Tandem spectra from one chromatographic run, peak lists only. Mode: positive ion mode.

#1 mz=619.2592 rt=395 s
Product m/z	129.990	134.091	203.132	213.883	229.898	235.200	263.137	264.922	283.220	290.209	333.236	333.839	339.224	343.268	347.210	380.853	383.285	395.190	421.039	462.371	462.410	489.259	507.094	539.330	555.268	559.751	599.169	606.377
int	72	80	67	72	54	59	72	54	52	100	65	78	72	85	91	87	83	74	54	89	70	83	96	94	67	57	96	74

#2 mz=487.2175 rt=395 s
Product m/z	148.925	166.050	168.925	231.083	255.977	265.078	276.832	333.886	346.269	359.206	365.140	366.138	367.285	402.175	419.199	420.170	485.384
int	25	62	51	27	29	49	24	17	27	35	100	31	31	44	25	28	34

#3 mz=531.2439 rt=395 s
Product m/z	105.000	144.926	148.920	177.012	213.127	221.965	240.924	248.879	273.188	281.925	312.039	322.979	371.163	407.196	414.984	442.719	487.315	515.541	529.320	531.245
int	74	90	57	62	36	64	38	48	62	70	34	21	49	21	38	16	77	8	100	61

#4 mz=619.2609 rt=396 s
Product m/z	169.982	181.027	188.218	243.942	270.186	275.142	310.322	328.219	334.952	343.220	346.873	371.163	378.731	385.180	387.324	391.294	417.860	435.196	481.197	482.376	541.560	543.294	572.660	584.350	589.601	611.430	616.940	617.414
int	67	82	70	74	67	93	80	72	89	96	70	72	91	70	74	80	93	76	78	96	100	72	94	87	72	74	69	78

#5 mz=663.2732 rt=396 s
Product m/z	111.044	123.947	175.032	184.883	226.944	280.266	283.260	302.155	311.242	312.880	324.207	327.246	354.187	391.302	421.313	425.859	437.192	443.054	444.341	482.271	482.857	533.072	564.294	573.651	585.895	626.711	633.436	656.799
int	82	73	92	61	73	65	78	92	80	76	82	75	61	53	57	76	98	76	73	63	100	71	98	82	65	61	67	65

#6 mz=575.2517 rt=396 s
Product m/z	149.134	158.967	215.136	283.260	309.867	310.200	321.243	371.159	392.965	393.218	393.419	395.835	398.667	420.153	434.279	444.420	450.495	460.806	463.167	474.280	509.894	531.864	573.332
int	70	84	100	81	33	98	79	74	26	53	28	51	16	84	72	72	100	63	12	63	16	58	74

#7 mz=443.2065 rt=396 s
Product m/z	107.081	107.966	147.112	185.885	225.062	251.025	311.298	325.308	331.063	341.092
int	96	83	89	74	87	15	76	100	65	65

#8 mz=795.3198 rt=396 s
Product m/z	142.937	170.974	175.029	216.926	226.956	232.990	284.856	315.006	323.044	360.912	371.193	385.751	435.533	437.175	439.195	482.227	486.121	491.092	496.754	519.870	547.095	577.787	691.999	715.365	761.075	778.286	779.813	793.237
int	35	88	90	59	74	71	61	88	57	90	76	69	100	78	47	63	43	67	67	71	63	39	39	45	53	37	45	59

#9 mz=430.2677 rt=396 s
Product m/z	153.051	309.005	311.292	311.322	311.698	312.295	351.145	359.247	367.182	371.163	372.279	375.685	413.287
int	30	23	100	29	12	38	22	22	15	24	32	19	24

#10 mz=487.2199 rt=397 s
Product m/z	141.124	146.989	210.052	306.830	351.123	365.152	383.144	401.160	409.791	414.713	420.243	425.276	454.925
int	11	66	89	93	20	55	75	68	61	77	80	100	45

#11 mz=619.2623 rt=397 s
Product m/z	97.062	107.966	136.010	171.068	172.192	198.776	239.139	242.853	297.232	301.177	317.236	336.725	411.933	413.085	444.928	463.832	465.526	505.535	535.837	545.370	553.403	560.071	566.860	584.374	602.951	604.986	611.913	617.548
int	61	73	90	49	56	47	92	66	66	81	80	61	80	71	37	59	34	66	71	59	59	49	44	66	46	100	70	39

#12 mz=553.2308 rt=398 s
Product m/z	105.072	145.967	159.203	184.894	198.779	244.985	276.127	276.865	299.931	300.818	313.188	341.240	342.170	385.161	473.336	475.195	535.466	546.737	550.639	551.143	551.360	551.639
int	58	70	41	68	41	52	80	65	19	61	97	16	88	67	52	51	7	26	29	68	100	48

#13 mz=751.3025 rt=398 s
Product m/z	158.962	172.890	214.107	240.918	243.939	286.107	299.687	306.889	308.908	341.221	344.003	355.852	377.369	402.835	411.190	431.211	437.183	455.320	472.089	482.367	523.220	610.437	654.129	665.586	673.347	693.539	747.797	749.507
int	23	10	90	46	52	94	62	88	65	96	42	56	100	42	94	77	52	67	88	42	83	79	27	38	38	73	44	92

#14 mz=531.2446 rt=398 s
Product m/z	134.998	176.124	177.015	177.036	184.875	226.977	253.094	253.791	254.210	292.958	318.858	349.185	350.191	371.170	386.929	396.187	404.782	405.816	469.727	478.106	501.565	514.759	529.347	529.440
int	75	55	55	100	40	38	35	45	18	65	63	88	73	33	30	65	55	17	58	60	18	75	98	58

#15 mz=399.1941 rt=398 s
Product m/z	116.893	146.104	165.016	189.014	232.974	269.893	283.263	310.796	311.290	378.217	379.317	397.293
int	22	47	78	87	87	38	100	76	96	11	62	36

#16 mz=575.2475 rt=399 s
Product m/z	128.955	165.122	190.876	253.113	260.291	283.260	304.950	306.158	319.118	348.948	350.653	388.865	407.815	482.945	515.446	532.122	534.815	546.989	549.361	568.231
int	77	8	35	73	68	62	45	77	68	52	100	40	8	58	45	42	8	67	35	27

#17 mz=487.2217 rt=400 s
Product m/z	126.090	128.949	129.068	188.970	219.048	245.241	277.037	290.871	305.142	309.219	340.068	342.259	343.125	365.160	367.350	374.291	375.135	383.168	409.731	411.039	425.084	460.486	481.865	484.403	485.301	485.376
int	29	65	78	73	55	9	27	67	64	75	100	53	67	38	55	45	49	71	69	9	36	53	67	75	62	22

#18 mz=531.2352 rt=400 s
Product m/z	105.003	113.128	147.006	152.933	177.124	178.026	231.249	238.005	241.079	249.083	255.224	266.184	307.154	325.916	329.165	348.198	349.198	387.187	395.174	401.653	411.211	428.163	482.385	488.731	514.367	525.426	526.207	527.285
int	83	62	49	77	100	74	64	38	57	45	49	83	87	62	64	100	85	51	51	57	58	66	62	83	77	43	42	53

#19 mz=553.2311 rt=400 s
Product m/z	111.933	158.093	184.894	206.894	224.111	242.769	280.900	281.174	297.170	298.345	301.157	313.175	314.177	332.053	337.848	341.086	384.314	385.174	450.247	487.179	490.568	499.166	517.296	531.282	546.156	551.290	551.345	551.651
int	18	24	49	23	21	22	34	51	45	24	42	100	61	32	27	33	45	31	52	31	5	37	32	40	39	32	27	39

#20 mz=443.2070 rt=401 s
Product m/z	155.069	157.108	240.233	271.976	303.156	316.226	329.125	338.744	341.317	358.154	385.165	403.194	417.917	436.693	440.527
int	98	70	63	74	39	91	59	69	52	81	100	57	46	43	59

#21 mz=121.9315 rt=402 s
Product m/z	96.036	106.067
int	40	100

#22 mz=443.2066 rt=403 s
Product m/z	126.972	143.854	150.091	169.028	171.060	174.015	222.909	261.136	265.782	270.805	292.070	295.084	296.978	313.683	330.220	357.153	373.148	383.191	402.423	419.228	422.879	429.271	437.005	439.663	439.968	440.715
int	63	10	92	71	100	87	71	62	81	88	62	63	58	92	96	75	46	92	67	60	10	56	50	46	35	35

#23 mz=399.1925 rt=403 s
Product m/z	99.039	107.962	126.923	283.079	283.261	289.944	316.825
int	38	62	47	34	100	53	31

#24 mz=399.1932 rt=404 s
Product m/z	151.198	160.068	184.891	208.199	281.274	283.262	289.853	309.282	310.302	311.389	326.318	332.412	334.214	358.154	384.677	394.763
int	53	45	41	40	12	100	40	46	39	35	28	54	55	48	40	31

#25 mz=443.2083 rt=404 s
Product m/z	111.080	141.132	155.054	223.775	224.898	247.167	385.173	398.842	441.313
int	90	10	50	19	48	60	100	73	48

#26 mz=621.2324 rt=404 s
Product m/z	132.987	148.175	170.897	183.085	197.969	226.954	279.142	287.145	337.094	347.789	350.869	371.171	381.926	382.833	385.173	385.275	397.218	413.170	437.221	453.199	470.759	499.860	526.832	533.109	578.338	619.441	619.518	619.682
int	78	8	73	83	86	88	49	63	49	63	47	41	71	61	75	15	71	53	51	25	54	63	68	19	44	100	63	14

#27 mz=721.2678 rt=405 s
Product m/z	108.930	136.985	243.940	246.030	265.950	282.948	298.861	300.045	310.831	329.244	337.292	361.155	382.829	385.184	386.185	413.211	419.220	473.895	489.308	511.208	512.153	544.213	565.118	585.145	621.482	626.727	634.394	719.599
int	8	74	53	42	19	56	81	39	42	69	47	45	52	85	53	81	32	81	74	69	39	68	44	81	73	100	42	37

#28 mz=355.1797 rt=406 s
Product m/z	114.077	159.030	227.166	289.734	296.203	340.189	353.166	353.342
int	100	69	79	10	65	81	81	19

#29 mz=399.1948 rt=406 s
Product m/z	115.056	210.869	211.054	234.033	240.887	269.861	273.057	283.262	316.297	333.236	352.067	379.301	381.230
int	92	70	53	62	85	8	67	100	45	78	62	75	72

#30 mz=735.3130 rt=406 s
Product m/z	135.005	158.962	184.888	264.867	316.906	328.230	343.173	371.067	371.174	373.159	385.165	385.177	410.827	443.917	445.130	470.154	473.159	479.061	500.852	511.077	565.105	609.346	664.488	688.386	717.582	724.589	732.588	733.329
int	98	55	100	27	43	82	73	78	63	71	57	51	73	55	78	61	55	78	37	49	45	96	90	47	31	80	35	49

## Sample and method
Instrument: maXis
Preparation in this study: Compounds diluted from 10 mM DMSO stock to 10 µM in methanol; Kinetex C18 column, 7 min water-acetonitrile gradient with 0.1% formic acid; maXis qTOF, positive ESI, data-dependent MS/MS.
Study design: Spectral library of NIH Natural Product Library compounds, each acquired as a single pure compound at 10 µM in methanol by LC-MS/MS. There is no biological comparison; the runs serve as reference spectra.
Method: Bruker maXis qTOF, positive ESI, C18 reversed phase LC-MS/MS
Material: natural product library compound MLS001158712
Run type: standard
Study: NIH Natural Products Library
